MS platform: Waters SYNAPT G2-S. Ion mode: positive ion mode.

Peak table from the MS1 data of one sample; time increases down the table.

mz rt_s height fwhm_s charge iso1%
175.003 88 4.4e2 28 - -
234.863 88 3.9e2 48 - -
205.098 88 3.5e2 32 - -
185.927 88 3.4e2 53 - -
301.078 88 3.3e2 36 - -
116.951 88 3.2e2 40 - -
136.040 91 1.4e3 16 - -
353.040 91 1.3e3 16 - -
267.990 91 1.3e3 16 - -
236.970 91 1.3e3 12 - -
120.020 91 1.2e3 16 - -
208.975 91 1.1e3 20 - -
156.043 91 8.5e2 28 - -
157.967 91 8.1e2 33 - -
135.031 91 7.6e2 12 - -
154.049 91 6.6e2 16 - -
172.863 91 3.3e2 45 - -
222.960 94 8.0e2 65 - -
253.954 94 6.7e2 33 - -
265.025 94 4.9e2 15 - -
133.912 94 4.6e2 281 - -
131.002 94 3.4e2 60 - -
110.009 94 3.3e2 28 - -
155.987 94 2.9e2 25 - -
199.943 94 2.7e2 23 - -
255.879 99 5.8e2 43 - -
237.935 99 4.4e2 68 - -
220.111 99 4.0e2 33 - -
275.890 99 3.6e2 48 - -
200.129 99 3.4e2 33 - -
273.887 99 2.6e2 32 - -
189.007 103 1.4e3 36 - -
149.907 103 9.8e2 68 - -
143.002 103 9.4e2 28 - -
124.992 103 8.5e2 28 - -
270.907 103 7.5e2 81 - -
182.058 103 3.9e2 57 - -
152.921 103 3.4e2 45 - -
242.892 103 3.2e2 36 - -
127.981 103 2.7e2 45 - -
201.866 103 2.6e2 40 - -
303.884 103 2.5e2 16 - -
209.941 107 8.5e2 25 - -
132.081 107 8.2e2 36 - -
150.915 107 7.5e2 52 - -
219.930 107 7.5e2 25 - -
287.919 107 7.1e2 21 - -
159.957 107 5.8e2 129 - -
270.913 107 5.3e2 45 - -
115.055 107 5.0e2 36 - -
177.902 107 4.6e2 133 - -
310.940 107 3.5e2 32 - -
241.885 107 3.2e2 36 - -
131.930 107 2.2e2 36 - -
139.964 107 2.2e2 28 - -
194.118 111 1.6e3 32 - -
179.918 111 1.2e3 53 - -
223.907 111 8.9e2 85 - -
267.135 111 5.0e2 36 - -
178.124 111 4.2e2 25 - -
243.898 111 3.0e2 32 - -
210.111 111 2.9e2 35 - -
194.929 111 2.0e2 25 - -
136.076 116 8.7e2 23 - -
149.023 116 5.0e2 60 - -
174.127 116 3.7e2 37 - -
280.096 116 3.5e2 44 - -
273.890 116 3.1e2 41 - -
184.029 119 1.1e3 12 - -
216.123 119 7.5e2 20 - -
301.074 119 7.3e2 37 - -
140.038 119 6.7e2 17 - -
186.107 119 6.6e2 23 - -
193.931 123 1.5e3 28 - -
330.202 123 1.5e3 15 - -
326.206 123 5.6e2 20 - -
197.910 123 4.9e2 45 - -
141.072 123 4.0e2 40 - -
307.088 123 2.4e2 28 - -
201.074 127 8.8e2 40 - -
282.221 127 4.1e2 61 - -
211.094 127 3.4e2 25 - -
138.987 127 2.9e2 56 - -
110.960 127 2.2e2 32 - -
132.102 131 1.6e3 28 - -
233.060 131 1.4e3 17 - -
114.092 131 1.3e3 25 - -
225.110 131 1.2e3 21 - -
215.089 131 5.2e2 28 - -
183.099 131 5.2e2 21 - -
155.082 131 4.8e2 32 - -
643.279 131 4.2e2 21 - -
297.144 131 2.9e2 25 - -
123.118 136 7.5e2 32 - -
259.113 136 5.8e2 25 - -
385.272 139 5.0e2 69 - -
365.104 144 7.8e2 53 - -
285.122 144 6.3e2 15 - -
220.114 144 5.1e2 96 - -
110.977 144 3.7e2 43 - -
